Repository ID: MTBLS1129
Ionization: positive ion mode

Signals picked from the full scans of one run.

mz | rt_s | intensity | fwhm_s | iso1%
141.001 | 61 | 1.4e4 | 12 | -
198.942 | 61 | 1.3e4 | 2 | -
77.039 | 61 | 1.0e4 | 1 | -
100.114 | 61 | 7.3e3 | 2 | -
368.846 | 61 | 6.9e3 | 3 | -
231.910 | 61 | 6.5e3 | 7 | -
350.833 | 61 | 6.0e3 | 2 | -
424.048 | 61 | 5.6e3 | 2 | -
385.126 | 62 | 4.0e3 | 7 | 27
339.078 | 62 | 3.3e3 | 5 | -
651.106 | 63 | 4.2e3 | 5 | 25
318.069 | 63 | 3.5e3 | 4 | 39
613.158 | 63 | 1.4e4 | 4 | 25
484.117 | 63 | 5.6e3 | 4 | 23
337.042 | 63 | 3.8e3 | 4 | 44
345.030 | 63 | 1.1e4 | 4 | 26
279.096 | 65 | 4.8e3 | 8 | -
254.997 | 65 | 3.7e3 | 4 | -
357.075 | 65 | 3.1e3 | 5 | -
195.962 | 65 | 4.5e3 | 54 | -
158.962 | 66 | 5.1e3 | 29 | -
231.907 | 66 | 3.3e3 | 6 | -
182.985 | 69 | 2.8e3 | 125 | -
236.070 | 69 | 2.0e4 | 4 | -
276.143 | 70 | 4.1e3 | 4 | -
231.907 | 71 | 3.8e3 | 9 | -
263.928 | 72 | 2.9e3 | 15 | -
231.910 | 73 | 3.9e3 | 6 | -
239.969 | 74 | 3.9e3 | 12 | -
290.086 | 75 | 1.8e4 | 5 | 11
185.559 | 77 | 3.5e3 | 46 | -
316.052 | 77 | 3.8e3 | 98 | -
257.979 | 78 | 1.2e4 | 37 | -
231.910 | 78 | 3.6e3 | 1 | -
218.142 | 78 | 1.9e4 | 3 | -
254.997 | 80 | 3.9e3 | 7 | -
236.073 | 81 | 2.2e4 | 51 | -
255.000 | 82 | 4.0e3 | 6 | -
308.955 | 83 | 3.2e3 | 28 | -
289.926 | 83 | 6.0e3 | 60 | -
231.910 | 83 | 3.5e3 | 4 | -
165.049 | 84 | 3.7e3 | 4 | -
239.969 | 84 | 4.0e3 | 13 | -
258.130 | 86 | 3.4e3 | 2 | -
279.092 | 87 | 4.7e3 | 8 | -
370.028 | 88 | 3.1e3 | 7 | -
154.021 | 88 | 2.9e3 | 6 | -
284.099 | 88 | 5.9e3 | 6 | -
306.081 | 88 | 1.1e4 | 7 | -
258.133 | 88 | 3.7e3 | 3 | -
322.054 | 88 | 3.1e3 | 7 | -
269.086 | 89 | 5.3e3 | 2 | -
220.999 | 89 | 1.7e4 | 6 | -
159.027 | 89 | 1.1e4 | 8 | -
371.051 | 89 | 7.8e3 | 7 | 17
429.068 | 89 | 6.4e3 | 7 | 16
119.036 | 89 | 4.7e3 | 7 | -
193.005 | 89 | 4.7e3 | 7 | -
574.160 | 89 | 4.3e3 | 4 | 24
237.989 | 89 | 3.6e3 | 7 | -
255.000 | 89 | 3.3e3 | 3 | -
412.077 | 89 | 7.7e3 | 7 | -
483.000 | 89 | 4.4e3 | 7 | -
88.954 | 91 | 2.0e4 | 3 | -
141.001 | 91 | 1.5e4 | 1 | -
198.941 | 91 | 1.3e4 | 1 | -
88.023 | 91 | 8.7e3 | 1 | -
280.100 | 91 | 7.9e3 | 2 | -
231.910 | 91 | 7.7e3 | 3 | -
77.038 | 91 | 7.6e3 | 1 | -
491.828 | 91 | 5.0e3 | 2 | -
368.847 | 91 | 4.9e3 | 2 | -
100.116 | 91 | 3.6e3 | 2 | -
100.111 | 91 | 2.9e3 | 2 | -
110.009 | 92 | 1.4e4 | 109 | 16
325.920 | 92 | 3.1e3 | 50 | -
254.997 | 93 | 4.1e3 | 4 | -
171.993 | 93 | 3.4e3 | 90 | -
236.070 | 94 | 2.1e4 | 8 | -
275.987 | 95 | 2.9e3 | 2 | -
275.984 | 97 | 2.8e3 | 2 | -
272.933 | 97 | 4.4e3 | 37 | -
215.092 | 98 | 6.5e3 | 133 | -
239.966 | 99 | 3.8e3 | 3 | -
236.070 | 101 | 2.1e4 | 5 | -
357.079 | 101 | 3.6e3 | 10 | -
236.073 | 102 | 2.0e4 | 3 | -
231.907 | 102 | 3.7e3 | 11 | -
308.954 | 102 | 3.6e3 | 14 | -
108.537 | 103 | 4.8e3 | 52 | -
187.056 | 103 | 1.3e4 | 77 | -
254.997 | 103 | 4.6e3 | 8 | -
290.944 | 104 | 1.3e4 | 57 | -
203.034 | 104 | 2.1e4 | 72 | -
220.023 | 104 | 1.3e4 | 43 | -
257.979 | 104 | 1.3e4 | 15 | -
118.123 | 104 | 9.4e3 | 51 | -
204.045 | 104 | 4.2e3 | 58 | -
338.948 | 104 | 3.7e3 | 52 | -
185.559 | 104 | 3.6e3 | 37 | -
160.987 | 104 | 1.6e4 | 197 | -
291.964 | 104 | 3.7e3 | 58 | -
172.999 | 104 | 3.4e3 | 8 | -
147.989 | 104 | 3.1e3 | 97 | -
275.987 | 105 | 3.2e3 | 4 | -
357.078 | 105 | 3.2e3 | 9 | -
130.017 | 105 | 3.8e3 | 96 | -
216.089 | 105 | 3.0e3 | 3 | -
254.997 | 105 | 4.8e3 | 3 | -
274.965 | 106 | 4.9e3 | 59 | -
162.008 | 106 | 5.7e3 | 97 | -
263.928 | 106 | 2.8e3 | 37 | -
188.064 | 106 | 7.0e3 | 4 | -
293.072 | 106 | 3.7e3 | 4 | -
134.117 | 107 | 1.9e4 | 8 | 7
250.080 | 107 | 3.9e3 | 8 | -
79.019 | 107 | 1.1e4 | 95 | -
236.986 | 107 | 2.8e3 | 7 | -
920.272 | 107 | 4.4e3 | 2 | 77
258.133 | 108 | 3.2e3 | 4 | 14
413.892 | 109 | 4.2e3 | 3 | 56
310.672 | 109 | 3.0e3 | 3 | 32
417.203 | 109 | 6.9e3 | 2 | 39
271.920 | 109 | 2.8e3 | 4 | -
239.969 | 110 | 4.9e3 | 9 | -
246.206 | 110 | 1.5e4 | 3 | -
231.907 | 110 | 3.5e3 | 5 | -
100.075 | 111 | 1.5e4 | 2 | 7
351.164 | 111 | 7.8e3 | 2 | 32
309.663 | 112 | 8.8e3 | 2 | -
236.070 | 112 | 8.1e3 | 5 | -
349.713 | 112 | 3.1e3 | 3 | 32
310.170 | 112 | 3.0e3 | 3 | -
328.639 | 112 | 3.0e3 | 2 | -
280.674 | 112 | 4.4e3 | 2 | 31
630.084 | 112 | 2.8e3 | 2 | -
136.062 | 112 | 7.6e3 | 5 | -
346.033 | 112 | 5.4e3 | 2 | 23
320.654 | 112 | 5.1e3 | 2 | 51
327.060 | 112 | 5.1e3 | 2 | 27
355.039 | 112 | 4.5e3 | 2 | 27
542.065 | 112 | 3.8e3 | 2 | -
112.050 | 112 | 3.6e3 | 2 | -
258.130 | 112 | 3.0e3 | 4 | -
167.012 | 113 | 9.3e3 | 23 | -
239.969 | 113 | 4.0e3 | 3 | -
255.000 | 113 | 2.9e3 | 8 | -
152.057 | 113 | 8.3e3 | 3 | -
354.030 | 113 | 5.5e3 | 2 | -
153.039 | 113 | 2.8e3 | 1 | -
669.106 | 113 | 4.3e3 | 3 | -
479.579 | 113 | 3.7e3 | 2 | 43
247.167 | 113 | 3.2e3 | 5 | -
270.508 | 114 | 4.4e3 | 4 | -
254.161 | 114 | 3.4e3 | 2 | -
322.690 | 114 | 3.0e3 | 2 | 38
263.071 | 114 | 1.2e4 | 3 | 13
493.292 | 114 | 2.9e3 | 2 | 47
434.211 | 114 | 1.1e4 | 2 | 36
245.061 | 114 | 3.9e3 | 3 | -
654.095 | 114 | 3.3e3 | 3 | -
95.049 | 114 | 2.0e4 | 2 | 5
118.065 | 114 | 1.6e4 | 2 | -
149.060 | 114 | 1.5e4 | 3 | 9
333.994 | 114 | 1.1e4 | 2 | 10
267.029 | 114 | 1.0e4 | 2 | -
102.046 | 114 | 6.5e3 | 2 | -
204.036 | 114 | 6.4e3 | 2 | -
91.054 | 114 | 6.4e3 | 2 | -
302.000 | 114 | 6.2e3 | 2 | -
188.067 | 114 | 5.3e3 | 2 | -
486.280 | 114 | 5.3e3 | 3 | 45
119.072 | 114 | 5.2e3 | 2 | -
234.062 | 114 | 4.8e3 | 2 | -
272.021 | 114 | 4.5e3 | 2 | -
453.185 | 114 | 4.5e3 | 2 | 46
302.460 | 114 | 4.1e3 | 2 | 41
93.070 | 114 | 4.1e3 | 2 | -
352.002 | 114 | 3.9e3 | 2 | -
77.039 | 114 | 3.6e3 | 2 | -
453.065 | 114 | 3.5e3 | 2 | 24
445.199 | 114 | 3.3e3 | 2 | 45
456.196 | 114 | 2.9e3 | 3 | 39
246.206 | 115 | 1.5e4 | 2 | -
369.114 | 115 | 1.0e4 | 3 | -
281.113 | 115 | 5.5e3 | 2 | -
231.910 | 116 | 3.0e3 | 2 | -
320.096 | 116 | 8.8e3 | 2 | -
461.727 | 116 | 7.1e3 | 2 | -
461.478 | 116 | 6.9e3 | 2 | 44
316.684 | 116 | 2.9e3 | 2 | -
367.151 | 116 | 1.0e4 | 2 | 20
258.130 | 116 | 3.1e3 | 4 | -
483.272 | 117 | 3.9e3 | 2 | 45
463.755 | 117 | 3.5e3 | 2 | 58
309.842 | 117 | 3.3e3 | 2 | 61
257.975 | 117 | 1.1e4 | 3 | -
240.102 | 118 | 7.5e3 | 2 | 18
250.090 | 118 | 7.0e3 | 2 | 14
325.166 | 118 | 3.9e3 | 2 | 55
262.083 | 118 | 3.3e3 | 2 | -
258.133 | 118 | 3.3e3 | 7 | -
347.865 | 118 | 3.2e3 | 2 | 66
341.862 | 118 | 2.9e3 | 2 | 72
355.939 | 118 | 5.3e3 | 2 | -
474.245 | 118 | 4.5e3 | 2 | 73
356.189 | 118 | 4.3e3 | 2 | -
269.479 | 118 | 5.7e3 | 2 | -
403.717 | 119 | 7.0e3 | 2 | 50
574.125 | 119 | 7.0e3 | 2 | -
488.231 | 119 | 4.3e3 | 3 | -
314.127 | 119 | 3.9e3 | 2 | -
310.127 | 119 | 3.7e3 | 3 | -
306.542 | 119 | 3.6e3 | 2 | -
348.846 | 119 | 3.4e3 | 2 | 59
350.210 | 119 | 4.7e3 | 2 | 44
590.123 | 119 | 3.8e3 | 2 | -
497.270 | 119 | 3.3e3 | 2 | -
408.221 | 119 | 6.6e3 | 2 | 37
377.142 | 119 | 4.3e3 | 2 | -
509.220 | 120 | 3.8e3 | 2 | 40
387.217 | 120 | 3.7e3 | 2 | 51
239.969 | 120 | 6.1e3 | 4 | -
258.485 | 120 | 3.5e3 | 2 | 43
359.538 | 120 | 6.2e3 | 2 | 60
495.255 | 120 | 2.9e3 | 2 | -
257.979 | 120 | 1.1e4 | 3 | -
364.873 | 121 | 1.1e4 | 2 | 56
217.104 | 121 | 8.9e3 | 5 | -
414.731 | 121 | 3.1e3 | 2 | 43
88.954 | 121 | 1.9e4 | 2 | -
198.941 | 121 | 1.3e4 | 1 | -
318.878 | 121 | 9.2e3 | 1 | -
77.040 | 121 | 6.6e3 | 2 | -
280.099 | 121 | 6.3e3 | 1 | -
491.825 | 121 | 3.3e3 | 2 | -
381.700 | 121 | 7.7e3 | 2 | 42
239.966 | 121 | 5.5e3 | 5 | -
319.116 | 121 | 3.1e3 | 2 | 30
515.761 | 121 | 3.0e3 | 2 | -
548.735 | 121 | 2.9e3 | 2 | 46
173.930 | 121 | 2.9e3 | 113 | -
302.675 | 122 | 6.1e3 | 2 | 45
544.343 | 122 | 6.0e3 | 2 | 27
300.142 | 122 | 4.4e3 | 2 | 35
445.277 | 122 | 4.1e3 | 2 | -
272.676 | 122 | 1.5e4 | 2 | 33
332.194 | 122 | 9.0e3 | 2 | 26
291.650 | 122 | 5.0e3 | 2 | -
517.258 | 122 | 5.0e3 | 3 | -
316.176 | 122 | 1.6e4 | 2 | 23
430.230 | 122 | 1.4e4 | 2 | 21
334.649 | 122 | 1.2e4 | 2 | 29
630.342 | 122 | 1.1e4 | 2 | 29
446.196 | 122 | 4.6e3 | 2 | 39
201.123 | 122 | 3.3e3 | 2 | -
258.130 | 122 | 2.9e3 | 4 | -
353.197 | 123 | 4.0e3 | 2 | -
170.059 | 123 | 8.7e3 | 2 | -
214.584 | 123 | 6.5e3 | 2 | -
195.610 | 123 | 6.0e3 | 2 | -
159.090 | 123 | 3.2e3 | 2 | -
490.205 | 124 | 8.4e3 | 2 | 43
479.212 | 124 | 5.7e3 | 2 | 51
358.694 | 124 | 5.6e3 | 2 | 37
370.209 | 124 | 3.3e3 | 2 | 52
501.191 | 124 | 3.2e3 | 2 | 44
295.127 | 125 | 1.0e4 | 2 | 15
218.974 | 125 | 3.0e3 | 15 | -
547.225 | 125 | 2.8e3 | 2 | 51
279.092 | 125 | 6.2e3 | 35 | -
434.238 | 125 | 3.7e3 | 2 | 50
271.920 | 125 | 3.1e3 | 5 | -
425.249 | 126 | 1.0e4 | 2 | 23
427.140 | 126 | 9.5e3 | 2 | 20
282.907 | 126 | 3.2e3 | 16 | -
403.715 | 126 | 2.0e4 | 2 | 45
185.022 | 126 | 1.2e4 | 143 | -
302.193 | 126 | 6.1e3 | 2 | -
422.688 | 126 | 5.0e3 | 2 | 46
510.253 | 126 | 4.9e3 | 2 | 54
486.220 | 126 | 3.5e3 | 3 | 40
497.210 | 126 | 3.2e3 | 2 | 53
300.687 | 126 | 2.9e3 | 3 | 47
347.862 | 127 | 9.1e3 | 2 | 55
195.121 | 127 | 5.5e3 | 2 | -
383.025 | 127 | 4.8e3 | 2 | -
364.683 | 127 | 4.8e3 | 2 | 38
521.284 | 127 | 4.3e3 | 3 | 53
233.077 | 127 | 3.8e3 | 2 | -
283.651 | 127 | 1.0e4 | 2 | 32
344.603 | 127 | 8.8e3 | 2 | -
650.250 | 127 | 4.9e3 | 2 | -
302.622 | 127 | 4.8e3 | 2 | -
566.294 | 127 | 4.4e3 | 2 | 32
495.255 | 127 | 3.3e3 | 2 | -
363.576 | 127 | 3.0e3 | 2 | -
416.283 | 127 | 1.1e4 | 2 | 22
459.264 | 127 | 3.2e3 | 2 | 42
341.254 | 127 | 2.8e3 | 1 | -
416.288 | 127 | 1.0e4 | 3 | 25
306.511 | 127 | 5.6e3 | 2 | 49
375.205 | 127 | 3.7e3 | 2 | -
262.130 | 128 | 4.3e3 | 2 | -
139.017 | 128 | 1.2e4 | 174 | -
384.113 | 128 | 1.3e4 | 2 | 15
453.557 | 128 | 6.1e3 | 2 | 76
413.699 | 128 | 3.9e3 | 2 | 34
368.853 | 128 | 3.3e3 | 2 | -
289.153 | 128 | 3.2e3 | 2 | -
358.208 | 128 | 3.1e3 | 2 | 58
202.013 | 129 | 6.3e3 | 144 | -
592.699 | 129 | 4.4e3 | 3 | -
397.219 | 129 | 4.2e3 | 2 | 73
315.718 | 129 | 3.3e3 | 2 | -
315.187 | 129 | 3.2e3 | 2 | -
592.901 | 129 | 4.1e3 | 3 | -
494.085 | 129 | 3.8e3 | 2 | 52
494.252 | 129 | 3.5e3 | 3 | 45
390.212 | 129 | 2.1e4 | 2 | 22
250.103 | 129 | 1.3e4 | 2 | -
409.146 | 129 | 1.0e4 | 2 | 41
423.143 | 129 | 1.0e4 | 2 | 51
407.214 | 129 | 8.9e3 | 2 | 40
231.630 | 129 | 8.2e3 | 2 | -
360.497 | 129 | 7.8e3 | 2 | 54
344.686 | 129 | 7.3e3 | 2 | 37
204.133 | 129 | 6.9e3 | 2 | -
779.334 | 129 | 6.5e3 | 2 | 34
540.243 | 129 | 5.4e3 | 2 | 17
247.128 | 129 | 5.3e3 | 2 | -
483.234 | 129 | 3.7e3 | 2 | -
250.601 | 129 | 3.6e3 | 2 | -
801.312 | 129 | 3.5e3 | 2 | -
271.916 | 129 | 3.3e3 | 3 | -
406.203 | 129 | 3.0e3 | 2 | 55
593.099 | 129 | 2.9e3 | 3 | -
325.665 | 130 | 3.7e3 | 3 | -
506.861 | 131 | 2.0e4 | 3 | -
128.019 | 131 | 1.9e4 | 221 | -
422.052 | 131 | 1.6e4 | 2 | 94
633.323 | 131 | 1.4e4 | 3 | -
642.309 | 131 | 1.0e4 | 2 | -
507.062 | 131 | 8.3e3 | 3 | -
422.552 | 131 | 8.1e3 | 2 | -
642.058 | 131 | 7.7e3 | 2 | 89
366.544 | 131 | 7.4e3 | 2 | 36
514.049 | 131 | 7.1e3 | 2 | -
843.093 | 131 | 5.6e3 | 2 | 147
350.222 | 131 | 4.8e3 | 2 | 38
514.250 | 131 | 4.8e3 | 3 | -
236.070 | 131 | 4.6e3 | 6 | -
513.849 | 131 | 4.6e3 | 2 | -
642.809 | 131 | 3.9e3 | 3 | -
473.272 | 131 | 3.4e3 | 2 | 50
315.851 | 131 | 3.3e3 | 1 | -
651.795 | 131 | 3.3e3 | 2 | -
855.740 | 131 | 3.0e3 | 2 | 117
457.774 | 131 | 5.6e3 | 2 | 60
305.521 | 131 | 5.6e3 | 2 | 46
548.807 | 131 | 5.1e3 | 2 | 53
442.277 | 131 | 4.0e3 | 2 | 21
528.242 | 131 | 3.8e3 | 2 | 58
547.212 | 131 | 2.9e3 | 2 | 54
271.913 | 131 | 2.9e3 | 2 | -
272.169 | 131 | 8.3e3 | 3 | -
380.634 | 132 | 6.4e3 | 2 | 33
169.046 | 132 | 5.7e3 | 80 | -
722.310 | 132 | 3.3e3 | 1 | -
207.110 | 132 | 5.6e3 | 2 | -
384.554 | 132 | 3.2e3 | 2 | -
416.152 | 132 | 3.0e3 | 1 | 36
288.191 | 132 | 3.3e3 | 2 | -
331.506 | 132 | 3.3e3 | 2 | 66
456.900 | 133 | 3.2e3 | 2 | 69
364.718 | 133 | 3.0e3 | 2 | -
296.659 | 133 | 2.9e3 | 2 | -
200.602 | 133 | 5.9e3 | 2 | -
400.198 | 133 | 4.8e3 | 2 | -
421.160 | 133 | 3.2e3 | 2 | -
386.703 | 133 | 1.8e4 | 2 | 41
402.187 | 133 | 1.7e4 | 2 | 40
334.158 | 133 | 8.5e3 | 2 | -
446.242 | 133 | 5.8e3 | 3 | -
120.081 | 133 | 3.9e3 | 3 | -
254.135 | 133 | 3.6e3 | 2 | -
593.328 | 134 | 8.1e3 | 2 | 31
417.244 | 134 | 5.3e3 | 2 | -
316.141 | 134 | 5.0e3 | 2 | 38
745.381 | 134 | 4.8e3 | 2 | 31
403.158 | 134 | 2.0e4 | 2 | 39
767.359 | 134 | 1.9e4 | 2 | 31
388.153 | 134 | 1.8e4 | 2 | 36
395.172 | 134 | 1.7e4 | 2 | 46
751.393 | 134 | 1.5e4 | 2 | 31
392.170 | 134 | 1.4e4 | 2 | 39
472.757 | 134 | 1.3e4 | 2 | 46
185.164 | 134 | 9.4e3 | 2 | 13
334.649 | 134 | 8.9e3 | 2 | 39
411.144 | 134 | 5.8e3 | 2 | 41
